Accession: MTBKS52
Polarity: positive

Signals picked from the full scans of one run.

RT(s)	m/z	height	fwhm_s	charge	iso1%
907	663.592	2.1e1	3	-	-
907	603.517	1.6e1	3	-	-
907	145.956	5.0e1	12	-	-
907	604.537	4.5e1	8	-	-
907	284.902	4.1e1	5	-	-
907	576.511	3.4e1	6	-	-
907	244.876	2.2e1	7	-	-
907	647.576	2.1e1	3	-	-
908	550.501	4.4e1	6	-	-
908	566.528	4.2e1	3	-	-
908	554.528	3.9e1	6	-	-
908	156.995	2.4e1	6	-	-
908	591.522	2.2e1	9	-	-
908	628.530	1.8e1	6	-	-
908	620.572	3.9e1	5	-	-
908	576.502	3.9e1	6	-	-
908	558.459	2.1e1	3	-	-
908	125.977	1.9e1	8	-	-
908	1013.456	1.8e1	6	-	-
908	767.393	1.7e1	4	-	-
908	1025.426	1.6e1	3	-	-
909	534.471	4.2e1	4	-	-
909	624.588	3.3e1	6	-	-
909	664.628	2.5e1	6	-	-
909	551.491	2.3e1	4	-	-
909	656.552	1.6e1	4	-	-
909	969.485	1.6e1	5	-	-
909	590.523	4.8e1	16	-	-
909	144.982	4.7e1	5	-	-
909	648.600	4.1e1	5	-	-
909	117.964	3.1e1	14	-	-
909	607.552	2.6e1	8	-	-
909	291.603	1.8e1	2	-	-
909	497.459	1.6e1	5	-	-
909	643.555	1.4e1	5	-	-
910	284.897	4.0e1	4	-	-
910	539.155	3.7e1	3	-	-
910	101.014	3.6e1	34	-	-
910	530.435	1.8e1	10	-	-
910	684.104	1.7e1	5	-	-
910	522.461	4.7e1	5	-	-
910	620.557	4.3e1	5	-	-
910	114.017	2.8e1	7	-	-
910	413.257	2.3e1	4	-	-
910	156.991	2.1e1	2	-	-
910	101.963	1.5e1	4	-	-
910	450.246	1.4e1	4	-	-
911	182.960	6.6e1	17	-	-
911	101.512	4.3e1	42	-	-
911	245.873	4.2e1	19	-	-
911	546.464	3.3e1	6	-	-
911	682.094	2.5e1	4	-	-
911	581.525	2.2e1	3	-	-
911	637.576	2.2e1	5	-	-
911	144.985	5.5e1	18	-	-
911	524.473	5.1e1	4	-	-
911	165.992	4.3e1	7	-	-
911	621.569	2.6e1	7	-	-
911	600.508	2.5e1	4	-	-
911	593.535	2.3e1	9	-	-
911	516.324	2.1e1	6	-	-
911	658.570	1.9e1	4	-	-
911	537.485	1.9e1	5	-	-
911	704.636	1.6e1	4	-	-
911	167.987	1.4e1	3	-	-
912	223.983	4.9e1	19	-	-
912	529.217	4.7e1	5	-	-
912	606.545	4.6e1	4	-	-
912	471.301	4.6e1	5	1	33
912	484.452	2.7e1	6	-	-
912	927.166	2.0e1	5	-	-
912	680.635	1.5e1	5	-	-
912	547.462	1.9e1	4	-	-
912	492.410	1.9e1	5	-	-
912	991.454	1.8e1	4	-	-
912	663.593	1.8e1	5	-	-
912	668.585	1.4e1	4	-	-
913	515.315	5.4e1	9	-	-
913	520.446	4.3e1	2	-	-
913	101.012	3.5e1	6	-	-
913	138.979	3.3e1	13	-	-
913	512.487	3.3e1	17	-	-
913	497.448	2.2e1	3	-	-
913	507.435	1.7e1	4	-	-
913	564.511	5.7e1	5	-	-
914	591.211	7.0e1	6	-	-
914	632.560	4.2e1	4	-	-
914	245.877	3.6e1	7	-	-
914	518.425	2.5e1	8	-	-
914	465.226	1.9e1	5	-	-
914	647.568	1.6e1	4	-	-
914	186.980	6.7e1	32	-	-
914	505.224	3.7e1	8	-	-
914	480.410	2.8e1	5	-	-
914	720.654	1.5e1	6	-	-
914	928.155	1.5e1	5	-	-
915	510.462	5.3e1	11	-	-
915	165.990	3.9e1	18	-	-
915	624.589	3.0e1	4	-	-
915	607.562	2.8e1	5	-	-
915	686.616	2.2e1	7	-	-
915	243.879	8.3e1	3	-	-
915	526.496	3.4e1	3	-	-
915	453.755	3.1e1	9	-	-
915	146.981	3.0e1	4	-	-
915	621.562	2.0e1	4	-	-
915	839.417	1.7e1	9	-	-
916	532.452	3.2e1	4	-	-
916	648.593	3.1e1	4	-	-
916	591.507	2.6e1	6	-	-
916	590.198	2.3e1	4	-	-
916	470.441	2.2e1	4	-	-
916	674.603	2.0e1	3	-	-
916	528.517	1.8e1	4	-	-
916	513.489	1.6e1	6	-	-
916	113.521	1.5e1	3	-	-
916	286.897	2.1e1	6	-	-
917	471.298	6.7e1	6	-	-
917	553.513	3.0e1	6	-	-
917	567.529	2.9e1	4	-	-
917	630.545	2.6e1	6	-	-
917	158.971	1.8e1	4	-	-
917	554.382	1.6e1	6	-	-
917	182.962	6.0e1	4	-	-
917	548.474	4.9e1	8	-	-
917	393.184	4.7e1	5	-	-
917	522.461	4.6e1	7	-	-
917	115.966	4.5e1	4	-	-
917	662.601	3.6e1	13	-	-
917	453.762	2.4e1	4	-	-
918	534.460	4.7e1	11	-	-
918	636.591	4.2e1	5	1	54
918	520.456	3.8e1	6	-	-
918	114.019	3.2e1	15	-	-
918	537.477	2.8e1	5	-	-
918	565.151	2.0e1	4	-	-
918	450.355	1.7e1	5	-	-
918	521.103	5.9e1	3	1	48
918	223.982	4.2e1	21	-	-
919	583.160	8.2e1	4	1	57
919	570.148	7.0e1	3	1	38
919	615.211	6.9e1	4	-	-
919	575.064	6.3e1	4	-	-
919	145.958	5.9e1	25	-	-
919	592.221	4.4e1	4	-	-
919	538.115	3.1e1	4	-	-
919	117.965	2.7e1	3	-	-
919	337.259	2.4e1	5	-	-
919	715.134	2.1e1	9	-	-
919	574.489	4.3e1	8	-	-
919	588.505	3.6e1	7	-	-
919	563.491	3.4e1	6	-	-
919	660.582	3.4e1	3	-	-
919	611.588	1.5e1	4	-	-
920	608.565	4.2e1	5	-	-
920	616.533	3.4e1	5	-	-
920	551.494	3.1e1	12	-	-
920	302.966	2.2e1	6	-	-
920	100.959	2.0e1	7	-	-
920	582.555	4.1e1	4	-	-
920	506.437	3.1e1	9	-	-
920	664.608	2.7e1	6	-	-
920	467.249	2.4e1	7	-	-
921	243.876	7.3e1	6	-	-
921	100.016	6.1e1	44	-	-
921	538.486	6.1e1	4	-	-
921	510.458	5.7e1	9	-	-
921	526.494	4.4e1	9	-	-
921	967.466	2.1e1	6	-	-
921	633.568	1.9e1	4	-	-
921	117.960	1.9e1	7	-	-
921	427.276	7.1e1	9	-	-
921	531.231	6.4e1	24	-	-
921	596.568	4.8e1	12	-	-
921	101.513	3.9e1	3	-	-
921	146.976	2.6e1	6	-	-
921	422.319	1.8e1	8	-	-
922	524.482	5.8e1	13	-	-
922	383.255	4.7e1	3	-	-
922	602.523	3.9e1	9	-	-
922	656.570	2.5e1	6	-	-
922	617.541	2.4e1	4	-	-
922	680.647	2.2e1	5	-	-
922	492.419	2.1e1	10	-	-
922	765.414	1.8e1	2	-	-
922	453.748	1.6e1	5	-	-
922	696.586	1.4e1	4	-	-
922	580.535	5.7e1	20	-	-
922	560.474	4.2e1	4	-	-
922	539.496	3.0e1	6	-	-
922	614.518	3.0e1	3	-	-
922	607.556	3.0e1	11	-	-
922	661.574	2.7e1	4	-	-
922	103.962	1.9e1	15	-	-
922	629.512	1.7e1	3	-	-
922	301.132	1.6e1	9	-	-
922	156.990	1.6e1	3	-	-
923	536.484	7.0e1	9	-	-
923	595.549	2.6e1	3	-	-
923	547.453	2.4e1	3	-	-
